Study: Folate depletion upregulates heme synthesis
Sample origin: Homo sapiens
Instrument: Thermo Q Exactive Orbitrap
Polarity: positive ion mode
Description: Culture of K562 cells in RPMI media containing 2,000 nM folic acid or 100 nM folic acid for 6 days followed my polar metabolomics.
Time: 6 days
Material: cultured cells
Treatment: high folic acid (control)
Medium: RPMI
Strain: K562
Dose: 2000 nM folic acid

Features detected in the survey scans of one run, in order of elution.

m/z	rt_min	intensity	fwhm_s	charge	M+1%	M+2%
307.114	2.37	3.8e5	11	-	-	-
174.076	2.40	1.5e6	45	-	-	-
195.040	2.40	8.8e5	15	-	-	-
127.039	2.40	5.6e5	21	-	-	-
346.077	2.40	4.9e5	24	-	-	-
84.620	2.40	2.7e5	11	-	-	-
117.063	2.44	1.6e6	11	-	-	-
114.092	2.44	1.4e6	11	-	-	-
205.071	2.44	1.1e6	11	-	-	-
166.050	2.44	1.1e6	34	-	-	-
195.077	2.44	1.0e6	17	-	-	-
121.076	2.44	1.0e6	11	-	-	-
240.087	2.44	9.5e5	19	-	-	-
221.053	2.44	9.4e5	11	-	-	-
153.066	2.44	8.7e5	15	-	-	-
316.066	2.44	8.5e5	28	-	-	-
222.088	2.44	6.1e5	21	-	-	-
210.040	2.44	5.8e5	30	-	-	-
227.139	2.44	5.2e5	21	-	-	-
285.061	2.44	5.1e5	26	-	-	-
408.114	2.44	5.0e5	13	-	-	-
312.119	2.44	4.1e5	19	-	-	-
272.295	2.44	4.0e5	24	-	-	-
194.045	2.44	3.5e5	19	-	-	-
304.066	2.44	3.2e5	9	-	-	-
360.363	2.44	2.8e5	13	-	-	-
176.056	2.44	2.7e5	11	-	-	-
280.080	2.44	2.4e5	9	-	-	-
227.176	2.47	9.7e5	17	-	-	-
324.129	2.47	9.1e5	13	-	-	-
296.097	2.47	8.4e5	17	-	-	-
160.076	2.47	6.4e5	13	-	-	-
313.067	2.47	5.0e5	24	-	-	-
282.082	2.47	4.7e5	19	-	-	-
95.060	2.47	4.2e5	19	-	-	-
172.024	2.47	4.1e5	19	-	-	-
284.096	2.47	4.1e5	15	-	-	-
240.108	2.47	3.8e5	9	-	-	-
257.066	2.47	3.8e5	11	-	-	-
270.109	2.47	3.6e5	13	-	-	-
416.082	2.47	3.4e5	19	-	-	-
139.123	2.47	3.3e5	17	-	-	-
240.098	2.47	2.8e5	13	-	-	-
370.135	2.47	2.7e5	9	-	-	-
228.123	2.47	2.7e5	9	-	-	-
277.199	2.47	2.4e5	9	-	-	-
705.584	2.47	2.3e5	9	-	-	-
308.134	2.47	1.8e5	6	-	-	-
273.072	2.51	1.3e6	30	-	-	-
169.134	2.51	1.3e6	15	-	-	-
181.026	2.51	1.0e6	11	-	-	-
310.113	2.51	7.4e5	28	-	-	-
149.071	2.51	7.3e5	15	-	-	-
212.067	2.51	6.5e5	13	-	-	-
329.051	2.51	4.4e5	9	-	-	-
200.068	2.51	3.9e5	11	-	-	-
116.034	2.51	3.4e5	11	-	-	-
197.064	2.51	3.4e5	11	-	-	-
773.624	2.51	3.2e5	9	-	-	-
88.039	2.51	2.5e5	9	-	-	-
244.264	2.55	1.5e6	30	1	17	-
272.124	2.55	1.2e6	24	-	-	-
218.103	2.55	7.3e5	41	-	-	-
263.087	2.55	5.9e5	15	-	-	-
207.077	2.55	4.7e5	13	-	-	-
394.135	2.55	4.2e5	15	-	-	-
208.072	2.55	4.0e5	21	-	-	-
182.093	2.55	3.9e5	17	-	-	-
183.113	2.55	3.3e5	9	-	-	-
138.092	2.58	1.6e6	13	-	-	-
222.040	2.58	1.5e6	15	-	-	-
291.071	2.58	7.7e5	17	-	-	-
807.573	2.58	2.7e5	9	-	-	-
253.111	2.58	2.7e5	9	-	-	-
267.061	2.58	2.6e5	9	-	-	-
231.050	2.62	1.3e6	19	-	-	-
299.038	2.62	1.1e6	13	-	-	-
271.043	2.62	1.0e6	13	-	-	-
127.045	2.62	1.0e6	9	-	-	-
199.024	2.62	7.7e5	17	-	-	-
203.066	2.62	6.1e5	24	-	-	-
127.057	2.62	5.3e5	11	-	-	-
294.118	2.62	4.9e5	17	-	-	-
178.098	2.62	4.2e5	13	-	-	-
169.050	2.62	3.7e5	11	-	-	-
138.019	2.62	3.5e5	17	-	-	-
177.040	2.62	2.5e5	9	-	-	-
260.113	2.65	1.0e6	17	-	-	-
291.009	2.65	8.5e5	17	-	-	-
333.335	2.65	6.1e5	41	-	-	-
282.060	2.65	4.8e5	19	-	-	-
366.103	2.65	4.3e5	19	-	-	-
213.040	2.65	3.6e5	17	-	-	-
176.071	2.65	3.4e5	19	-	-	-
318.130	2.65	3.0e5	15	-	-	-
130.159	2.65	2.7e5	9	-	-	-
246.061	2.69	1.3e6	39	-	-	-
185.045	2.69	1.3e6	17	-	-	-
173.045	2.69	1.2e6	15	-	-	-
312.092	2.69	1.0e6	24	-	-	-
